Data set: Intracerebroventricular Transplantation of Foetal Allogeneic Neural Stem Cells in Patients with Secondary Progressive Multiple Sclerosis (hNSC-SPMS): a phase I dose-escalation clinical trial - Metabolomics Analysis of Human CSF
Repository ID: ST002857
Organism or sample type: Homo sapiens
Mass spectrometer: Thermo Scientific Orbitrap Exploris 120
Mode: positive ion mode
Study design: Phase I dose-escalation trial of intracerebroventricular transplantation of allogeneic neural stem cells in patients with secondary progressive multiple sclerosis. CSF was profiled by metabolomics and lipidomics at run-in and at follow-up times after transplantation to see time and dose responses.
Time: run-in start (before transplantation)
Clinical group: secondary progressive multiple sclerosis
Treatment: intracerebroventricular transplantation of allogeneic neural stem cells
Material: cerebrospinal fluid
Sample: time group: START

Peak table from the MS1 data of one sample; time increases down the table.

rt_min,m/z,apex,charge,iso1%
1.85,174.0292,5.9e4,-,-
1.85,118.0500,5.2e4,-,-
1.85,151.9497,4.9e4,-,-
1.85,129.0548,4.7e4,-,-
1.86,145.0495,3.8e5,-,-
1.86,313.2738,3.6e5,1,22
1.86,200.9723,6.8e4,-,-
1.86,187.0965,6.4e4,-,-
1.86,295.1151,5.8e4,-,-
1.86,115.0391,5.2e4,-,-
1.86,279.2319,3.7e4,-,-
1.86,119.0857,3.1e5,-,-
1.86,99.0139,2.4e5,-,-
1.86,345.2272,1.9e5,-,-
1.86,257.1680,1.7e5,-,-
1.86,156.9906,1.3e5,-,-
1.86,213.1105,8.6e4,-,-
1.86,209.1146,8.2e4,-,-
1.86,147.0309,6.0e4,-,-
1.86,175.0899,5.3e4,-,-
1.86,862.7270,4.9e4,-,-
1.86,239.2369,4.8e4,-,-
1.86,157.0859,3.9e4,-,-
1.87,211.1441,5.5e5,-,-
1.87,271.2268,3.0e5,-,-
1.87,100.0759,2.3e5,-,-
1.87,102.0552,1.8e5,-,-
1.87,299.2581,1.5e5,-,-
1.87,113.0169,1.4e5,-,-
1.87,195.9934,1.3e5,-,-
1.87,110.0603,1.1e5,-,-
1.87,128.0707,9.9e4,-,-
1.87,73.0648,8.9e4,-,-
1.87,126.0551,8.3e4,-,-
1.87,411.0938,8.3e4,-,-
1.87,169.0859,7.5e4,-,-
1.87,123.0806,7.2e4,-,-
1.87,103.5078,5.6e4,-,-
1.87,185.0808,5.6e4,-,-
1.87,173.0301,4.6e4,-,-
1.87,83.5359,4.0e4,-,-
1.87,463.1308,5.2e5,1,35
1.87,321.1309,2.0e5,-,-
1.87,373.0981,1.7e5,-,-
1.87,102.5094,1.1e5,-,-
1.87,169.1223,1.0e5,-,-
1.87,93.5040,8.5e4,-,-
1.87,157.9885,8.1e4,-,-
1.87,544.3402,6.7e4,-,-
1.87,299.1491,6.6e4,-,-
1.87,767.3147,6.3e4,-,-
1.87,487.1092,6.0e4,-,-
1.87,344.2149,5.4e4,-,-
1.87,187.1263,5.0e4,-,-
1.87,145.0353,5.0e4,-,-
1.87,186.0760,4.1e4,-,-
1.87,157.0132,4.1e4,-,-
1.88,149.1172,6.9e5,-,-
1.88,329.1596,5.5e5,1,19
1.88,256.2635,1.2e5,-,-
1.88,297.2425,1.1e5,-,-
1.88,253.2162,1.1e5,-,-
1.88,283.1149,7.7e4,-,-
1.88,143.0340,7.5e4,-,-
1.88,136.0619,6.9e4,-,-
1.88,170.1175,3.8e4,-,-
1.88,84.0445,3.0e5,-,-
1.88,194.1151,1.8e5,-,-
1.88,561.1282,1.2e5,-,-
1.88,172.1331,9.4e4,-,-
1.88,124.0394,7.8e4,-,-
1.88,116.1072,5.4e4,-,-
1.88,146.0811,5.3e4,-,-
1.88,178.9907,5.2e4,-,-
1.88,131.9037,3.9e4,-,-
1.89,118.0864,6.9e5,-,-
1.89,99.0138,2.6e5,-,-
1.89,170.0964,1.6e5,-,-
1.89,144.0656,1.6e5,-,-
1.89,303.0584,1.1e5,-,-
1.89,152.0473,8.5e4,-,-
1.89,223.1805,5.6e4,-,-
1.89,244.2271,4.9e4,-,-
1.89,764.2024,4.9e4,-,-
1.89,766.9807,4.8e4,-,-
1.89,179.1061,4.4e4,-,-
1.89,165.0910,4.1e4,-,-
1.89,116.0152,3.8e4,-,-
1.89,215.1254,6.1e5,-,-
1.89,559.1316,4.3e5,-,-
1.89,94.0452,3.0e5,-,-
1.89,90.0084,1.5e5,-,-
1.89,269.2112,1.5e5,-,-
1.89,359.3157,1.4e5,1,28
1.89,265.1046,1.2e5,-,-
1.89,217.1798,7.1e4,-,-
1.89,95.0440,5.8e4,-,-
1.89,94.5024,5.2e4,-,-
1.89,127.0755,4.3e4,-,-
1.89,441.1886,4.2e4,-,-
1.89,257.2111,4.1e4,-,-
1.89,131.9743,1.7e5,-,-
1.89,332.2877,1.5e5,-,-
1.89,281.1721,9.5e4,-,-
1.89,251.1853,9.3e4,-,-
1.89,112.5279,7.5e4,-,-
1.89,115.0157,6.0e4,-,-
1.89,155.0703,5.7e4,-,-
1.89,87.0041,5.6e4,-,-
1.89,225.1123,4.4e4,-,-
1.89,166.0862,3.9e4,-,-
1.89,235.2057,3.9e4,-,-
1.89,303.2530,3.8e4,-,-
1.90,273.1672,3.5e5,-,-
1.90,109.1014,1.3e5,-,-
1.90,201.1849,1.2e5,-,-
1.90,223.1693,9.7e4,-,-
1.90,311.1464,5.6e4,-,-
1.90,126.9721,5.5e4,-,-
1.90,90.0551,4.9e4,-,-
1.90,132.0656,4.0e4,-,-
1.90,104.5072,3.8e4,-,-
1.90,212.0473,2.9e5,-,-
1.90,111.5220,2.1e5,-,-
1.90,211.1304,1.9e5,-,-
1.90,153.1274,1.5e5,-,-
1.90,195.1856,1.0e5,-,-
1.90,369.3516,4.9e4,-,-
1.90,562.1287,4.4e4,-,-
1.90,241.1435,4.4e4,-,-
1.90,125.0962,4.1e4,-,-
1.91,554.1762,3.0e5,-,-
1.91,137.1325,2.8e5,-,-
1.91,175.0341,2.4e5,-,-
1.91,441.2460,2.4e5,1,25
1.91,445.2774,1.3e5,-,-
1.91,556.1727,8.4e4,-,-
1.91,135.1169,7.9e4,-,-
1.91,235.0940,6.9e4,-,-
1.91,141.0911,5.8e4,-,-
1.91,311.0090,4.7e4,-,-
1.91,130.0864,3.9e4,-,-
1.91,194.1176,3.6e4,-,-
1.91,68.9935,9.9e4,-,-
1.91,139.9880,9.5e4,-,-
1.91,285.2036,7.5e4,-,-
1.92,140.0683,4.3e5,-,-
1.92,171.0139,3.5e5,-,-
1.92,194.0299,2.7e5,-,-
1.92,118.5278,2.3e5,-,-
1.92,269.1362,1.7e5,-,-
1.92,198.1488,1.1e5,-,-
1.92,327.2168,1.1e5,-,-
1.92,283.1879,7.5e4,-,-
1.92,309.1672,5.6e4,-,-
1.92,213.1485,5.3e4,-,-
1.92,217.0343,5.1e4,-,-
1.92,337.1622,5.0e4,-,-
1.92,255.1229,4.8e4,-,-
1.92,669.1749,4.2e4,-,-
1.92,285.1306,4.0e4,-,-
1.92,307.1153,3.7e4,-,-
1.92,284.2948,3.6e4,-,-
1.92,585.2713,1.2e5,-,-
1.92,291.1958,1.0e5,-,-
1.92,537.1499,7.9e4,-,-
1.92,277.1045,5.4e4,-,-
1.92,227.1279,5.0e4,-,-
1.92,138.0551,5.0e4,-,-
1.92,339.1415,4.6e4,-,-
1.92,291.1203,4.4e4,-,-
1.92,243.1955,4.0e4,-,-
1.93,153.0546,3.3e5,-,-
1.93,367.2091,3.1e5,-,-
1.93,267.1566,2.7e5,-,-
1.93,376.2022,2.1e5,-,-
1.93,287.0174,1.8e5,-,-
1.93,265.0354,1.7e5,-,-
1.93,169.5032,1.4e5,-,-
1.93,127.1119,1.2e5,-,-
1.93,225.0429,1.1e5,-,-
1.93,227.1642,9.2e4,-,-
1.93,417.0316,7.6e4,-,-
1.93,145.1223,7.6e4,-,-
1.93,223.0938,6.6e4,-,-
1.93,201.1121,5.7e4,-,-
1.93,353.1573,5.6e4,-,-
1.93,213.0758,5.6e4,-,-
1.93,155.9933,5.5e4,-,-
1.93,309.1309,5.2e4,-,-
1.93,224.9885,4.2e4,-,-
1.93,611.1687,4.2e4,-,-
1.93,345.2272,3.4e5,-,-
1.93,361.2222,2.4e5,-,-
1.93,258.1257,2.2e5,-,-
1.93,172.9563,1.6e5,-,-
1.93,88.5092,1.5e5,-,-
1.93,132.5313,6.8e4,-,-
1.93,313.1621,5.3e4,-,-
1.93,187.1327,5.3e4,-,-
1.93,112.0208,4.0e4,-,-
1.93,302.0200,4.2e5,-,-
1.93,386.0151,3.7e5,-,-
1.93,158.9640,3.5e5,-,-
1.93,166.1121,3.3e5,-,-
1.93,159.9692,3.0e5,-,-
1.93,223.9884,2.9e5,-,-
1.93,199.1693,2.3e5,-,-
1.93,283.0304,1.9e5,-,-
1.93,341.0335,1.4e5,-,-
1.93,239.1615,1.4e5,-,-
1.93,180.9898,1.2e5,-,-
1.93,252.0462,1.0e5,-,-
1.93,232.9854,1.0e5,-,-
1.93,185.9833,8.5e4,-,-
1.93,186.9809,8.4e4,-,-
1.93,181.9882,7.6e4,-,-
1.93,139.9633,5.7e4,-,-
1.93,649.1246,5.1e4,-,-
1.93,183.9874,4.4e4,-,-
1.93,162.9070,4.4e4,-,-
1.93,201.9910,4.3e4,-,-
1.93,448.1172,3.7e4,-,-
1.94,177.0398,6.4e5,-,-
1.94,168.0550,6.1e5,-,-
1.94,150.0444,4.9e5,-,-
1.94,169.0347,3.8e5,-,-
1.94,191.0710,3.4e5,-,-
1.94,192.0506,2.8e5,-,-
1.94,109.5218,2.2e5,-,-
1.94,151.0241,1.7e5,-,-
1.94,207.0867,1.5e5,-,-
1.94,174.0402,1.3e5,-,-
1.94,235.1330,9.6e4,-,-
1.94,273.0969,9.1e4,-,-
1.94,274.1649,6.9e4,-,-
1.94,708.1699,6.6e4,-,-
1.94,178.0393,6.2e4,-,-
1.94,128.1071,5.2e4,-,-
1.94,131.9037,4.7e4,-,-
1.94,239.1280,4.3e4,-,-
1.94,315.2643,5.8e5,-,-
1.94,279.1202,2.6e5,-,-
1.94,131.5336,1.9e5,-,-
1.94,90.0084,1.7e5,-,-
1.94,337.2462,1.6e5,-,-
1.94,331.2092,1.5e5,-,-
1.94,269.1386,8.5e4,-,-
1.94,130.0500,6.1e4,-,-
1.94,119.5231,5.0e4,-,-
1.95,97.5145,2.3e5,-,-
1.95,371.2405,1.9e5,1,22
1.95,295.2268,1.2e5,-,-
1.95,331.2481,1.1e5,-,-
1.95,313.2374,1.1e5,-,-
1.95,251.1250,7.8e4,-,-
1.95,207.0990,7.5e4,-,-
1.95,132.1020,7.2e4,-,-
1.95,105.9537,7.0e4,-,-
1.95,281.1358,5.9e4,-,-
1.95,293.1359,5.8e4,-,-
1.95,116.5243,5.7e4,-,-
1.95,351.1779,5.0e4,-,-
1.95,160.0968,4.3e4,-,-
1.95,365.1571,4.2e4,-,-
1.95,107.0705,2.3e5,-,-
1.95,372.1002,2.1e5,-,-
1.95,247.2268,9.6e4,-,-
1.95,364.9601,7.2e4,-,-
1.95,703.2145,6.7e4,-,-
1.95,171.1014,6.0e4,-,-
1.95,192.1747,5.7e4,-,-
1.95,89.0598,5.7e4,-,-
1.95,101.0963,5.1e4,-,-
1.96,177.1274,5.7e5,-,-
1.96,121.9663,3.2e5,-,-
1.96,212.1645,3.2e5,-,-
1.96,230.1751,2.0e5,-,-
1.96,123.9645,1.9e5,-,-
1.96,103.9555,1.3e5,-,-
1.96,84.0809,8.6e4,-,-
1.96,257.1367,8.1e4,-,-
1.96,152.9949,7.9e4,-,-
1.96,237.1095,5.9e4,-,-
1.96,207.0175,5.9e4,-,-
1.96,197.1167,3.9e4,-,-
1.96,351.1415,3.8e4,-,-
1.96,367.2091,4.3e5,1,18
1.96,207.1591,2.6e5,-,-
1.96,593.1580,1.6e5,-,-
1.96,267.1200,9.4e4,-,-
1.96,115.0762,8.2e4,-,-
1.96,215.1279,5.9e4,-,-
1.96,279.1566,5.4e4,-,-
1.96,709.1675,5.4e4,-,-
1.96,291.1953,4.0e4,-,-
1.96,152.0706,3.8e4,-,-
1.97,251.1617,3.2e5,-,-
1.97,327.2166,2.6e5,-,-
1.97,349.2585,1.8e5,-,-
1.97,211.1693,6.9e4,-,-
1.97,542.3221,6.8e4,-,-
1.97,228.1958,6.6e4,-,-
1.97,283.1523,6.4e4,-,-
1.97,113.5176,4.7e4,-,-
1.97,411.0939,3.8e4,-,-
1.97,374.0977,3.8e4,-,-
1.97,115.0731,6.4e5,-,-
1.97,73.0468,3.1e5,-,-
1.97,91.0575,2.6e5,-,-
1.97,77.9988,1.3e5,-,-
1.97,223.1303,1.1e5,-,-
1.97,131.0887,1.0e5,-,-
1.97,331.2170,8.1e4,-,-
1.97,152.1069,6.6e4,-,-
1.97,704.2119,5.2e4,-,-
1.97,111.0806,4.6e4,-,-
1.98,520.3401,3.5e5,1,26
1.98,555.1764,1.4e5,-,-
1.98,179.0637,1.3e5,-,-
1.98,249.1096,8.5e4,-,-
1.98,383.2042,7.4e4,-,-
1.98,303.0584,6.3e4,-,-
1.98,381.1887,4.7e4,-,-
1.98,183.0781,2.5e5,-,-
1.98,237.0440,1.7e5,-,-
1.98,217.0811,1.5e5,-,-
1.98,90.0085,1.4e5,-,-
1.98,139.0754,1.4e5,-,-
1.98,296.2560,1.3e5,-,-
1.98,129.1275,9.8e4,-,-
1.98,145.9792,5.5e4,-,-
1.98,363.1778,4.6e4,-,-
1.98,349.1622,3.9e4,-,-
1.98,111.1170,3.8e4,-,-
1.98,110.5219,6.0e5,-,-
1.98,350.2228,2.6e5,-,-
1.98,230.2479,2.3e5,-,-
1.98,376.2021,2.1e5,-,-
1.98,213.1849,5.8e4,-,-
1.98,111.9685,4.9e4,-,-
1.98,183.1379,4.6e4,-,-
1.98,225.1124,4.3e4,-,-
1.98,303.1203,3.8e4,-,-
1.99,216.1958,1.0e5,-,-
1.99,336.3262,7.2e4,-,-
1.99,309.2037,6.5e4,-,-
1.99,282.2792,5.3e4,-,-
1.99,171.1015,5.2e4,-,-
1.99,183.9879,5.0e4,-,-
1.99,241.1435,4.3e4,-,-
1.99,161.0961,3.5e5,-,-
1.99,119.0138,1.5e5,-,-
1.99,222.1464,1.4e5,-,-
1.99,99.0807,9.2e4,-,-
1.99,295.1514,8.7e4,-,-
1.99,200.1645,8.2e4,-,-
1.99,325.1624,6.4e4,-,-
1.99,305.1359,5.8e4,-,-
2.00,151.1230,4.2e5,-,-
2.00,229.2162,1.3e5,-,-
2.00,272.2584,1.2e5,-,-
2.00,110.5188,1.1e5,-,-
2.00,389.2512,8.5e4,-,-
2.00,307.1515,7.1e4,-,-
2.00,323.1466,7.1e4,-,-
2.00,179.1066,5.7e4,-,-
2.00,385.1835,3.8e4,-,-
2.00,369.2635,1.7e5,-,-
2.00,145.1335,1.6e5,-,-
2.00,230.1056,9.5e4,-,-
2.00,595.1558,5.3e4,-,-
2.00,225.1486,4.6e4,-,-
2.00,495.2545,4.4e4,-,-
2.00,335.1466,4.4e4,-,-
2.00,379.1727,4.0e4,-,-
2.01,361.0796,5.5e5,-,-
2.01,300.2897,2.3e5,-,-
2.01,422.3113,2.0e5,-,-
2.01,250.6188,8.0e4,-,-
2.01,365.1935,6.5e4,-,-
2.01,87.0805,4.3e4,-,-
2.01,130.5334,2.2e5,-,-
2.01,171.1492,2.1e5,-,-
2.01,110.5205,1.6e5,-,-
2.01,221.1147,6.6e4,-,-
2.01,155.9932,4.9e4,-,-
2.02,520.1391,1.6e5,-,-
2.02,297.1672,1.4e5,-,-
2.02,200.2372,7.8e4,-,-
2.02,491.0505,6.3e4,-,-
2.02,109.5242,4.8e4,-,-
2.02,228.2322,4.2e4,-,-
2.02,319.1516,3.9e4,-,-
2.02,433.2977,3.7e4,-,-
2.02,628.1952,4.5e5,-,-
2.02,145.0760,3.8e5,-,-
2.02,99.0138,1.9e5,-,-
2.02,702.2140,1.2e5,-,-
2.02,137.1074,1.1e5,-,-
